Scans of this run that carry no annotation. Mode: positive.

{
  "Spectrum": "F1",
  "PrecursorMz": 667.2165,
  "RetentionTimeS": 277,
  "data": [[297.2029,5],[335.1904,5],[337.1030,39],[337.2099,4],[338.1041,8],[351.1891,5],[353.0168,8],[353.0970,100],[353.2254,5],[354.0675,7],[354.1032,17],[355.1117,6]]
}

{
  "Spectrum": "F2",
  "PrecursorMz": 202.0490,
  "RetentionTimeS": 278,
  "data": [[89.0197,12],[107.0757,7],[131.0799,11],[143.9760,8],[162.0773,5],[179.0126,8],[179.1784,11],[179.9973,10],[183.0714,11],[196.9959,9],[202.0507,100]]
}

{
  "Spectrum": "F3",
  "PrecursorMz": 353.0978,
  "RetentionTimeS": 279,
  "data": [[93.0545,27],[105.0229,22],[129.0544,29],[149.0587,32],[160.0493,22],[185.0953,38],[193.1591,32],[200.0394,18],[203.0632,24],[205.1554,23],[212.0815,32],[227.1394,26],[234.0865,24],[240.0611,27],[245.2318,30],[277.2154,61],[289.0312,26],[289.1898,22],[299.1672,27],[317.0404,21],[317.2006,29],[333.1123,22],[335.2321,25],[351.0025,19],[351.0825,27],[351.1382,38],[351.1812,100],[351.2090,89]]
}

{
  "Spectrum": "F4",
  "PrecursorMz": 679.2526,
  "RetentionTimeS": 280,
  "data": [[335.1744,10],[335.2120,6],[337.1031,63],[338.1060,19],[347.1844,5],[353.0917,25],[365.1347,100],[365.1923,5],[366.1420,29],[367.1614,5],[677.3411,5]]
}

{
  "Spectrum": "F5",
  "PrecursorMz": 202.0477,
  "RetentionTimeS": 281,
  "data": [[107.0827,17],[167.0822,19],[202.0492,100]]
}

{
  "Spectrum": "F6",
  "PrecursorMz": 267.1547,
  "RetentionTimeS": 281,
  "data": [[83.0500,14],[99.0367,11],[99.0697,9],[121.0631,12],[123.1183,8],[125.0902,9],[141.1319,11],[149.0252,8],[153.0996,11],[175.1098,6],[175.1374,6],[177.0968,4],[177.1294,7],[179.0082,7],[185.1340,11],[215.0266,13],[220.2185,7],[233.1892,6],[244.8883,7],[244.9252,6],[249.1495,12],[251.1660,8],[251.1954,16],[264.9936,7],[265.0935,8],[267.1567,100]]
}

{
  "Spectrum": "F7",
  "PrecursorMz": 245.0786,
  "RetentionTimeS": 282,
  "data": [[95.0553,73],[125.0976,89],[127.0740,100],[171.0995,64],[201.1614,83],[238.1777,79]]
}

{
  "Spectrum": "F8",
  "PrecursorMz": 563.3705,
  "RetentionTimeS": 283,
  "data": [[99.0372,4],[125.0930,6],[191.0770,6],[203.0909,5],[227.1272,9],[233.0654,5],[245.1012,5],[251.1253,5],[255.1567,4],[261.0913,7],[261.1510,6],[263.0079,5],[265.1247,5],[292.1024,5],[321.1512,8],[323.1850,4],[325.1900,4],[333.2073,5],[337.1003,8],[351.2210,5],[353.1005,7],[371.0942,4],[383.2061,5],[415.2347,5],[545.2441,6],[561.3023,12],[561.3492,20],[563.3773,100]]
}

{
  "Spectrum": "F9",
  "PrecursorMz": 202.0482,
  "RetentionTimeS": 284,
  "data": [[95.0824,13],[107.0826,10],[127.1168,3],[147.0779,13],[155.9684,11],[183.1386,19],[183.1622,9],[202.0504,100]]
}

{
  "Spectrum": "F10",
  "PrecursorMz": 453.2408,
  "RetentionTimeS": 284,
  "data": [[121.1038,5],[157.0785,6],[163.0766,5],[163.1130,5],[165.1231,4],[173.1284,5],[179.0623,4],[181.1115,4],[213.1169,5],[215.0849,5],[227.1283,6],[233.0661,4],[247.1421,3],[249.1391,7],[255.1201,4],[271.2050,5],[278.0555,4],[278.2104,4],[279.0909,5],[284.1623,4],[340.1870,4],[351.2375,3],[409.2556,4],[431.1684,4],[451.0978,5],[451.2130,14],[451.2553,29],[453.2441,100]]
}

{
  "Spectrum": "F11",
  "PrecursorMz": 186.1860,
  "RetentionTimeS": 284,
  "data": [[81.0598,5],[111.0867,25],[163.0017,24],[167.1367,22],[186.1861,100]]
}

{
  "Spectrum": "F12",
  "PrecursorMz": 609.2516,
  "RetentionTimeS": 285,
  "data": [[109.0666,13],[175.0785,11],[181.0952,13],[223.1289,14],[227.0737,14],[227.1358,11],[262.1097,14],[263.0758,14],[267.1542,18],[269.1308,15],[287.1781,14],[291.1194,15],[295.1462,17],[309.1699,12],[321.1695,12],[337.0327,12],[337.0963,38],[365.1306,88],[471.2564,11],[489.1997,13],[546.9982,11],[549.2245,22],[550.1868,12],[595.2930,12],[606.3677,16],[607.3070,32],[607.3856,17],[609.2528,100]]
}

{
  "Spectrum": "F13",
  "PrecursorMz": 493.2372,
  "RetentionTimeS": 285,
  "data": [[97.0576,8],[104.9979,5],[127.1151,4],[165.0547,4],[178.9994,5],[183.1363,5],[209.1540,5],[215.0156,5],[230.1196,4],[261.1253,9],[264.1182,4],[267.1078,4],[269.1166,7],[281.0977,4],[281.1364,5],[293.1405,4],[300.1206,5],[305.1273,6],[308.1788,6],[327.1758,4],[337.1081,5],[373.1363,6],[451.1543,5],[491.1986,8],[491.2719,11],[491.2924,9],[491.3678,6],[493.2345,100]]
}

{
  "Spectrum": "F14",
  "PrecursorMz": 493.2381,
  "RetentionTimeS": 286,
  "data": [[109.0918,38],[125.0983,47],[151.1046,40],[187.0806,41],[193.0896,86],[211.0246,38],[225.0892,39],[253.1504,36],[255.1228,43],[257.1045,36],[270.0907,35],[275.0798,37],[275.1774,41],[277.1802,43],[283.1039,33],[285.1808,44],[299.1558,41],[301.2354,36],[305.1269,38],[330.2841,52],[377.2721,37],[411.1737,41],[432.0307,44],[455.2902,37],[474.2203,47],[475.2682,36],[491.2543,100],[491.2904,68]]
}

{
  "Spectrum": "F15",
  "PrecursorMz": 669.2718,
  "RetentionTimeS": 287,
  "data": [[109.0646,5],[121.0614,5],[159.0451,5],[166.0767,5],[169.0988,7],[181.0850,5],[263.1418,7],[325.1759,9],[337.0993,26],[338.1000,6],[353.2249,26],[355.2305,6],[365.1398,9],[369.1708,6],[375.1707,6],[429.1705,5],[430.1979,5],[489.1917,11],[489.2163,8],[531.2805,5],[549.2355,22],[550.2357,5],[609.2452,31],[610.2522,13],[667.2453,6],[667.3335,9],[667.4136,9],[669.2686,100]]
}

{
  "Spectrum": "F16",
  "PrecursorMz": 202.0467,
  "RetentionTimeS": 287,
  "data": [[160.0336,14],[178.9630,13],[202.0505,100]]
}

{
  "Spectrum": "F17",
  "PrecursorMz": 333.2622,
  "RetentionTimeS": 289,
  "data": [[105.0373,8],[107.0592,6],[121.0908,6],[125.1012,7],[144.9809,5],[149.0357,16],[149.0606,100],[150.0682,8],[157.1069,5],[173.1220,6],[177.0883,7],[189.0246,6],[189.1108,7],[197.1297,6],[210.0958,7],[223.0910,6],[233.0790,6],[233.2242,6],[237.0547,8],[237.1539,6],[251.2353,6],[259.1710,6],[279.2205,19],[291.1216,8],[297.2373,23],[315.1065,8],[319.0700,6],[322.1251,7]]
}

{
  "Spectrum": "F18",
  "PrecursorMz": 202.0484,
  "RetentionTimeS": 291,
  "data": [[117.0685,25],[176.1131,16],[177.9786,6],[183.0929,18],[184.1413,19],[202.0498,100]]
}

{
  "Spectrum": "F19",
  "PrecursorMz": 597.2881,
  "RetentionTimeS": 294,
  "data": [[111.0497,17],[135.1106,14],[187.1082,17],[239.1443,16],[249.1042,15],[252.1371,21],[280.2348,24],[281.1369,25],[327.0619,14],[335.1881,19],[337.1068,23],[337.2290,16],[351.2168,14],[361.1883,16],[365.1305,19],[371.1897,16],[389.2130,23],[396.1635,16],[407.0538,24],[408.0140,15],[438.2241,17],[577.3244,16],[579.4426,18],[581.3283,21],[595.2567,24],[595.3113,39],[595.3503,24],[597.2947,100]]
}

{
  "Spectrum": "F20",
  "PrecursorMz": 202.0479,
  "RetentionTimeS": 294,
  "data": [[132.0866,14],[158.9594,10],[163.0700,8],[202.0491,100]]
}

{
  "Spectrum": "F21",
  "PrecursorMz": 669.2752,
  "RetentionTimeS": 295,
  "data": [[125.0629,26],[195.0882,42],[253.1213,37],[261.1145,28],[337.1079,100],[337.1403,26],[352.1765,26],[352.2182,45],[353.0739,27],[353.1746,28],[353.2278,35],[355.2532,42],[355.2864,39],[356.1975,28],[365.1436,31],[366.1130,31],[371.1980,42],[376.2299,25],[549.1859,29],[549.2506,28],[553.2690,33],[609.1436,29],[609.2428,78],[610.2640,48],[619.3337,31],[667.2819,42],[667.3657,61],[667.4518,29]]
}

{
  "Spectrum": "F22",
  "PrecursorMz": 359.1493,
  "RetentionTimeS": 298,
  "data": [[105.0308,14],[105.0708,4],[119.0901,9],[139.1101,8],[149.0655,8],[157.0565,10],[163.0456,15],[163.0772,100],[164.0838,8],[165.1207,9],[174.1279,7],[176.9544,5],[179.1112,5],[197.0390,10],[213.1221,8],[217.1098,4],[225.0209,5],[225.1039,7],[227.0629,6],[268.2068,6],[279.1290,8],[298.1673,8],[315.1871,5],[324.1905,5],[329.9982,7],[342.2404,5],[343.1353,6]]
}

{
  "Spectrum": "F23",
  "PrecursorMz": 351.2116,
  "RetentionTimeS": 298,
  "data": [[99.0373,8],[121.0872,4],[141.0952,6],[163.0834,6],[163.1132,6],[167.0960,7],[175.0699,9],[177.1086,8],[195.1241,7],[209.1124,2],[211.1096,3],[225.0815,7],[231.1745,8],[249.1234,8],[253.1240,6],[261.2162,6],[278.2268,6],[279.2234,6],[291.1908,8],[293.1774,6],[301.0983,6],[302.1828,6],[313.2245,6],[314.2059,8],[333.2647,7],[349.1913,21],[351.2110,100]]
}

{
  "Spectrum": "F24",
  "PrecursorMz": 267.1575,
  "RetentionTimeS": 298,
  "data": [[139.1150,63],[145.0856,53],[181.0242,50],[244.1173,53],[245.0453,45],[249.1421,51],[251.2115,48],[263.0848,50],[265.1717,100]]
}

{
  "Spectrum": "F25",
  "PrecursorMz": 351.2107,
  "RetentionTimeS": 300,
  "data": [[98.9792,9],[123.8649,6],[183.0220,11],[193.1309,10],[199.0322,12],[199.0924,8],[221.1052,13],[233.0784,10],[240.0087,5],[259.1761,10],[260.9320,5],[262.1156,6],[275.1926,7],[279.1648,6],[293.1960,6],[297.1581,11],[299.1150,15],[317.1753,8],[317.2002,8],[325.1975,6],[331.2016,8],[333.1998,8],[334.2000,8],[349.2083,16],[351.2126,100]]
}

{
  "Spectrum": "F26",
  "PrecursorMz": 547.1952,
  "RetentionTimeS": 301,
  "data": [[233.0764,18],[307.0819,10],[308.0881,5],[335.2139,7],[337.0380,8],[337.1012,100],[338.1074,24],[530.3085,7],[545.3480,6]]
}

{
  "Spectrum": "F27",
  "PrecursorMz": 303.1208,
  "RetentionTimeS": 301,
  "data": [[119.0414,59],[122.0995,81],[149.0571,100],[163.0288,70],[163.0666,59],[205.1463,54],[215.0444,48],[221.0153,59],[227.1739,100],[232.2108,51],[242.9444,53],[249.1841,52],[267.1946,55],[284.0894,48],[286.1137,39],[291.0064,41],[295.0825,54],[301.1506,38],[301.2018,77]]
}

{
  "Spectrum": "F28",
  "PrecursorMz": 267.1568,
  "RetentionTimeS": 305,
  "data": [[97.9689,6],[99.0856,12],[134.8807,10],[149.0663,4],[149.0964,9],[153.0728,6],[205.1186,5],[206.1223,7],[215.0263,5],[223.1721,7],[223.2109,7],[231.1312,5],[237.1566,10],[245.0649,6],[247.1720,4],[249.1192,5],[249.1884,8],[251.1681,10],[251.2083,10],[267.1544,100]]
}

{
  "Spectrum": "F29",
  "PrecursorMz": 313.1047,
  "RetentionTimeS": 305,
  "data": [[105.0332,11],[127.0706,4],[149.0604,100],[161.0786,5],[165.1021,5],[193.1316,4],[255.1887,4],[277.2144,11],[279.2382,8],[293.2043,5],[295.2367,7],[296.2201,5]]
}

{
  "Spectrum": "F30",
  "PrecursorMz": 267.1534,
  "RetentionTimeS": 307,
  "data": [[113.0959,22],[143.0751,14],[149.1244,11],[176.1136,10],[183.1411,11],[210.1806,18],[217.1362,10],[220.1716,4],[221.0958,8],[231.0655,16],[249.1250,13],[249.1841,11],[255.0234,13],[265.1388,18],[267.1555,100]]
}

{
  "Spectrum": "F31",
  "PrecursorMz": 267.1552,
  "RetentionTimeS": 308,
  "data": [[107.0854,12],[121.1034,35],[137.1394,23],[155.0317,17],[155.1070,11],[165.1247,17],[223.2144,16],[233.2058,20],[243.0270,15],[249.1500,21],[249.1859,14],[265.1967,12],[267.1535,100]]
}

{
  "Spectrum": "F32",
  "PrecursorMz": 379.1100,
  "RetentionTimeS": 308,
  "data": [[105.0663,10],[149.0473,17],[161.1055,15],[164.1476,14],[170.0994,16],[175.1514,10],[213.1240,13],[223.1307,10],[227.2047,7],[229.1588,16],[233.0669,19],[233.1196,18],[265.1444,12],[301.1691,9],[305.1539,17],[317.0060,22],[323.1909,13],[335.1931,12],[341.1962,12],[342.2442,7],[357.1794,14],[359.2619,11],[361.0917,12],[363.2569,8],[377.2004,31],[377.2246,21],[377.2736,17],[379.1097,100]]
}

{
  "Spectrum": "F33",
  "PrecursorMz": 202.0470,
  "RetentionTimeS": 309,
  "data": [[92.0580,3],[167.1393,4],[184.1452,11],[202.0496,100]]
}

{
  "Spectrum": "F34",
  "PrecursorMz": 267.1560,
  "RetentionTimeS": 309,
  "data": [[99.0438,19],[125.0941,18],[147.1144,16],[153.1946,6],[179.0871,19],[203.0207,29],[205.0233,12],[215.1822,15],[247.2384,23],[267.1562,100]]
}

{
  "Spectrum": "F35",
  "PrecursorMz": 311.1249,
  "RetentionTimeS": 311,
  "data": [[95.0728,10],[111.0448,15],[119.0874,11],[135.0881,9],[137.0615,12],[142.9383,16],[153.0796,15],[173.0839,12],[179.1452,8],[182.8460,11],[197.1275,15],[199.0722,16],[251.1663,10],[253.1795,9],[263.2001,10],[275.1853,11],[277.2129,12],[279.1944,9],[291.1596,8],[291.1866,21],[292.1768,15],[292.2019,15],[293.1564,11],[293.2076,10],[295.2222,49],[309.1586,14],[309.2036,34],[311.1225,100]]
}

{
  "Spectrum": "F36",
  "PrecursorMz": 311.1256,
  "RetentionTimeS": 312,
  "data": [[91.0512,15],[95.0873,41],[109.0715,23],[121.0658,14],[133.0983,15],[165.1059,12],[165.1242,21],[168.1354,18],[173.1160,21],[179.0052,12],[195.1286,17],[199.0734,17],[241.1990,9],[245.1906,21],[257.1491,17],[258.1925,22],[265.2096,14],[267.1602,17],[275.1695,14],[275.2003,18],[276.1304,14],[277.2244,69],[291.2028,38],[293.1950,15],[294.1873,18],[295.2268,100],[296.2364,15],[309.1589,11]]
}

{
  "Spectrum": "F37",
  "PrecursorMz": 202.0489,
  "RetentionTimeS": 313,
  "data": [[178.9806,6],[202.0479,100]]
}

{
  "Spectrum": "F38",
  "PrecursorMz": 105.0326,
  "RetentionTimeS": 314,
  "data": [[105.0329,100],[105.0685,12]]
}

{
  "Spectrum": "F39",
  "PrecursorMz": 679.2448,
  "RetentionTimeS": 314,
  "data": [[335.2198,5],[337.1026,35],[338.1113,10],[365.1351,100],[366.1357,16]]
}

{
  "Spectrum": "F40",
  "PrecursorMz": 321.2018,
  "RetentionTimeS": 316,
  "data": [[107.0495,6],[117.0687,11],[119.0800,7],[145.0870,9],[151.0931,2],[167.1472,6],[177.0875,8],[179.0799,9],[185.1032,6],[186.0690,8],[189.1005,6],[194.0457,9],[199.0469,7],[239.1601,5],[243.1995,7],[247.1517,10],[251.1137,6],[261.0954,8],[281.1666,4],[311.0533,7],[319.1322,3],[319.1841,6],[319.2227,15],[321.2019,100]]
}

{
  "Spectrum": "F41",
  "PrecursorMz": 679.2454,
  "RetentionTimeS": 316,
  "data": [[335.2201,5],[337.1022,44],[338.1053,11],[365.0703,6],[365.1316,100],[366.1128,8],[366.1402,13],[381.1258,6]]
}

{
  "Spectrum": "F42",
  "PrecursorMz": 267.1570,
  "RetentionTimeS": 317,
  "data": [[125.0955,30],[149.0961,13],[155.0995,19],[156.1566,12],[157.0258,12],[165.1434,15],[176.1055,22],[206.0438,20],[231.1886,11],[243.0855,11],[245.0806,13],[247.2117,15],[249.1536,30],[267.1607,100]]
}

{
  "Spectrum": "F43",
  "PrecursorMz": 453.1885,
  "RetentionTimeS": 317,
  "data": [[123.0434,16],[143.1007,17],[143.8212,14],[154.0874,10],[180.1038,20],[186.1782,14],[193.1714,16],[200.1570,10],[213.1677,12],[233.0613,14],[245.1509,15],[249.2139,14],[251.1579,10],[267.1265,12],[277.1112,15],[277.1459,14],[301.0974,17],[325.1545,12],[375.2466,19],[380.1206,11],[381.2836,12],[419.2734,12],[433.2619,17],[437.2873,11],[438.3638,12],[451.2252,24],[451.2681,41],[453.1820,100]]
}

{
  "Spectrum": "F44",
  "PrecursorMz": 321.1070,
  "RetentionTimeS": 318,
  "data": [[99.0449,9],[102.8957,4],[133.0900,9],[145.0850,6],[160.9926,7],[169.1180,11],[170.1057,5],[179.0752,5],[186.1623,7],[187.0363,7],[189.1237,9],[203.1394,3],[215.0163,7],[248.1238,10],[251.0891,6],[261.1107,5],[269.0898,5],[281.0985,6],[283.2394,7],[285.0722,7],[301.2854,4],[302.3001,4],[304.1859,6],[318.1619,4],[319.2272,7],[319.2984,33],[321.1081,100]]
}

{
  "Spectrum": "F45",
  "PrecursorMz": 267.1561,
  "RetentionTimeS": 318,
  "data": [[97.1022,18],[149.0847,10],[151.0726,12],[155.0837,10],[185.1080,11],[211.1141,7],[245.0675,14],[248.2438,8],[250.1781,7],[255.0933,18],[265.1710,11],[265.2378,17],[265.2627,5],[267.1536,100]]
}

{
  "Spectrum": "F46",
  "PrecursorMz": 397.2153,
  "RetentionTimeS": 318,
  "data": [[109.0625,19],[124.0847,12],[125.0591,13],[128.0729,11],[155.0735,24],[159.1050,21],[165.0967,21],[183.1386,15],[197.1162,12],[227.0253,17],[227.0736,13],[241.1433,12],[247.0457,12],[255.1023,18],[263.1261,18],[279.1119,17],[305.2236,15],[315.2224,12],[320.9774,14],[339.1697,13],[357.2953,19],[363.2171,12],[363.2697,12],[379.3191,15],[395.0927,14],[395.1226,30],[395.1678,34],[397.2171,100]]
}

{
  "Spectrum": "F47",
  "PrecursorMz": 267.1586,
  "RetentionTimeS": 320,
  "data": [[111.1212,17],[163.1106,16],[180.0211,5],[181.1166,14],[203.1357,13],[221.0686,11],[224.0830,9],[247.0794,12],[249.1926,11],[267.1555,100]]
}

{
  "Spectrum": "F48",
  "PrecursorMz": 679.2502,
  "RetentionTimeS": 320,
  "data": [[337.1013,44],[338.1040,7],[363.1042,6],[365.1334,100],[365.1935,5],[366.1377,23],[367.1293,7],[367.2108,8],[677.3317,6],[677.4013,4]]
}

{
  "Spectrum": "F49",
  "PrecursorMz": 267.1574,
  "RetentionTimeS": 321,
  "data": [[85.0659,82],[155.1417,22],[197.0182,82],[213.1094,47],[223.1369,74],[247.2475,43],[249.1164,47],[249.1607,100],[265.1267,78],[265.1573,71],[265.1872,37],[265.2469,78]]
}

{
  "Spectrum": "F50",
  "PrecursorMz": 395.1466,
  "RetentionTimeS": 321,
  "data": [[109.0685,41],[111.1211,55],[125.0351,43],[135.0801,40],[165.0900,50],[167.0925,34],[177.1057,45],[181.0109,44],[186.9922,43],[194.0890,54],[205.0996,39],[221.1389,57],[223.0915,37],[237.1337,73],[238.1735,41],[249.0744,44],[293.1570,35],[307.1978,44],[319.1877,52],[337.1011,53],[351.0275,43],[359.2189,98],[369.0746,54],[369.1691,56],[377.3338,52],[393.1341,100],[393.2016,73],[393.2725,43]]
}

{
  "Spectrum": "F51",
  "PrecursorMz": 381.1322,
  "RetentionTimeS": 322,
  "data": [[106.0707,13],[124.0655,6],[171.1208,9],[183.1401,12],[184.0996,10],[189.1175,9],[193.1254,17],[197.1819,11],[199.1317,10],[209.1116,7],[214.9961,8],[222.0557,8],[243.1078,9],[249.1434,11],[257.0843,11],[258.1284,10],[289.0055,12],[291.0749,9],[295.1661,14],[303.1942,9],[317.1943,14],[323.1577,17],[325.8401,8],[345.2298,9],[361.2234,8],[361.2679,8],[370.1935,7],[379.1187,100]]
}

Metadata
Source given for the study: environmental samples
MS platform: maXis
Study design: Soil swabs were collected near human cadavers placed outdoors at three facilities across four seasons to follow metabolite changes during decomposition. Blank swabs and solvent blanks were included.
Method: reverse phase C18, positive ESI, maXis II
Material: soil swab near human cadaver
Treatment: cadaver decomposition
Setting: temperate forest facility
Dataset: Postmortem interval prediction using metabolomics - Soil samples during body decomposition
